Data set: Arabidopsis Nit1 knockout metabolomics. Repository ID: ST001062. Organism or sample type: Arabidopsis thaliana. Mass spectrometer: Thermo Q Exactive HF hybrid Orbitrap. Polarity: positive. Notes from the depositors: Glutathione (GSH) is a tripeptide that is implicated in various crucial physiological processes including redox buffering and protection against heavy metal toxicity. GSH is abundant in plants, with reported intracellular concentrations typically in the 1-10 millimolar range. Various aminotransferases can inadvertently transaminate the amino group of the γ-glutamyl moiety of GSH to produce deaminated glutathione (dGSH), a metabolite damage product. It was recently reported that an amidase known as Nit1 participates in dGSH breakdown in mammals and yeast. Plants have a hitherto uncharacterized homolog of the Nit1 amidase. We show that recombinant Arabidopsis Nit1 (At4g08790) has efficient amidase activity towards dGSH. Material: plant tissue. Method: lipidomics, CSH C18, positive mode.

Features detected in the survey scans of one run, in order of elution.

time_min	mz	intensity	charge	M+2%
11.14	327.3051	9.8e5	1	-
11.14	380.2800	8.9e5	-	-
11.14	930.8501	8.3e5	1	31
11.14	285.2582	5.4e5	-	-
11.14	1090.9548	5.1e5	1	32
11.15	948.8546	5.0e6	1	27
11.15	852.8028	5.8e5	1	17
11.17	214.1015	1.3e6	-	-
11.18	956.8658	1.2e6	1	23
11.18	144.1750	7.2e5	-	-
11.19	404.7785	2.4e6	2	-
11.19	1000.8497	1.2e6	1	29
11.19	904.8339	7.8e5	1	-
11.20	808.5504	2.7e6	1	16
11.24	858.8076	7.7e5	1	28
11.25	982.8801	6.2e5	1	27
11.27	912.8463	1.2e6	1	-
11.29	910.8392	5.2e6	1	-
11.29	722.6826	4.6e6	1	14
11.29	915.7944	1.1e6	1	-
11.29	424.7942	7.3e5	2	-
11.30	727.6380	2.6e6	1	15
11.30	1006.8969	1.7e6	1	41
11.30	613.5718	5.6e5	-	-
11.30	1011.8522	4.8e5	1	37
11.31	826.5973	6.2e5	1	-
11.32	413.2669	3.4e6	-	-
11.32	302.1450	2.3e6	-	-
11.32	846.8080	2.3e6	1	19
11.32	413.8021	1.8e6	2	-
11.32	281.1655	1.6e6	-	-
11.32	411.7864	1.1e6	2	-
11.32	369.3529	6.8e5	1	-
11.32	279.1740	6.4e5	-	-
11.32	279.1777	6.3e5	-	-
11.32	806.7767	5.5e5	-	-
11.32	338.3423	5.3e5	1	-
11.32	352.2489	5.2e5	-	-
11.35	149.0200	6.6e5	-	-
11.36	226.9517	9.3e5	-	-
